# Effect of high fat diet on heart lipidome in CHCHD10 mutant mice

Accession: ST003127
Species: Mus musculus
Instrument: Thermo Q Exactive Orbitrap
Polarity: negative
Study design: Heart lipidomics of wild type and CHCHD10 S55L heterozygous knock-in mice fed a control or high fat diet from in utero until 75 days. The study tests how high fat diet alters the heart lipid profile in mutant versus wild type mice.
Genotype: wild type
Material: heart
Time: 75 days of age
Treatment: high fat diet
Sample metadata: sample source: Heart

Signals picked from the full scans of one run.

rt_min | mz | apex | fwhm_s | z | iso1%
27.42 | 885.553 | 8.4e4 | 6 | - | -
27.42 | 371.902 | 8.1e4 | 6 | - | -
27.42 | 706.941 | 7.3e4 | 17 | 1 | 51
27.42 | 779.828 | 7.0e4 | 5 | - | -
27.42 | 850.822 | 7.0e4 | 9 | - | -
27.42 | 893.814 | 6.7e4 | 7 | - | -
27.42 | 1064.814 | 6.0e4 | 6 | - | -
27.42 | 918.810 | 5.4e4 | 10 | - | -
27.44 | 248.961 | 6.5e5 | 10 | 1 | 4
27.44 | 672.861 | 4.4e5 | 7 | - | -
27.44 | 740.849 | 3.7e5 | 7 | - | -
27.44 | 808.836 | 2.9e5 | 6 | - | -
27.44 | 876.825 | 2.0e5 | 6 | - | -
27.44 | 944.812 | 1.6e5 | 6 | 1 | 53
27.44 | 582.882 | 1.1e5 | 7 | - | -
27.44 | 825.827 | 9.4e4 | 7 | - | -
27.44 | 621.864 | 9.4e4 | 11 | - | -
27.44 | 689.852 | 9.2e4 | 10 | - | -
27.44 | 1012.800 | 8.8e4 | 7 | 1 | 57
27.44 | 757.839 | 8.2e4 | 9 | - | -
27.44 | 718.857 | 7.1e4 | 6 | - | -
27.44 | 650.870 | 7.0e4 | 7 | - | -
27.44 | 1080.789 | 5.5e4 | 6 | 1 | 48
27.46 | 604.873 | 5.2e5 | 7 | - | -
27.46 | 536.885 | 4.5e5 | 9 | - | -
27.46 | 468.898 | 3.0e5 | 9 | - | -
27.46 | 400.910 | 1.3e5 | 10 | - | -
27.46 | 514.894 | 1.2e5 | 7 | - | -
27.46 | 756.822 | 1.2e5 | 9 | - | -
27.46 | 688.835 | 1.2e5 | 7 | - | -
27.46 | 332.923 | 1.1e5 | 11 | - | -
27.46 | 824.810 | 1.1e5 | 6 | - | -
27.46 | 620.847 | 1.1e5 | 9 | - | -
27.46 | 552.860 | 8.4e4 | 10 | - | -
27.46 | 892.800 | 8.2e4 | 7 | - | -
27.46 | 553.876 | 7.9e4 | 12 | - | -
27.46 | 960.787 | 7.2e4 | 6 | 1 | 92
27.46 | 378.919 | 6.6e4 | 11 | - | -
27.46 | 446.907 | 6.4e4 | 7 | - | -
27.48 | 624.870 | 7.1e4 | 10 | - | -
27.48 | 798.812 | 6.4e4 | 11 | - | -
27.48 | 698.874 | 6.1e4 | 11 | - | -
27.48 | 692.857 | 6.1e4 | 7 | - | -
27.48 | 866.802 | 5.7e4 | 10 | - | -
27.50 | 556.882 | 6.1e4 | 9 | - | -
27.50 | 766.862 | 5.7e4 | 11 | - | -
27.50 | 934.791 | 5.4e4 | 9 | - | -
27.57 | 766.542 | 2.1e5 | 7 | 1 | 52
27.57 | 804.579 | 1.6e5 | 6 | 1 | 44
27.57 | 830.595 | 1.3e5 | 6 | 1 | 48
27.57 | 774.547 | 1.2e5 | 7 | - | -
27.57 | 880.609 | 7.0e4 | 6 | 1 | 47
27.59 | 790.542 | 2.4e5 | 7 | 1 | 50
27.59 | 854.595 | 2.4e5 | 6 | 1 | 57
27.59 | 878.595 | 1.5e5 | 6 | 1 | 51
27.59 | 885.553 | 9.9e4 | 7 | 1 | 56
27.59 | 850.563 | 8.0e4 | 9 | 1 | 56
27.59 | 826.564 | 7.7e4 | 7 | 1 | 67
27.59 | 802.563 | 6.1e4 | 7 | 1 | 47
27.59 | 746.516 | 6.0e4 | 7 | - | -
27.59 | 747.521 | 5.2e4 | 7 | 1 | 75
27.59 | 852.577 | 5.2e4 | 7 | 1 | 40
27.75 | 346.057 | 1.2e5 | 47 | 1 | 14
27.75 | 354.062 | 7.6e4 | 24 | 1 | 13
27.81 | 347.041 | 9.9e4 | 71 | - | -
28.47 | 242.944 | 5.9e4 | 88 | - | -
28.61 | 372.902 | 5.8e4 | 64 | - | -
28.68 | 434.873 | 5.5e4 | 53 | - | -
28.70 | 1447.970 | 5.2e4 | 23 | - | -
29.06 | 304.915 | 2.4e5 | 63 | 1 | 6
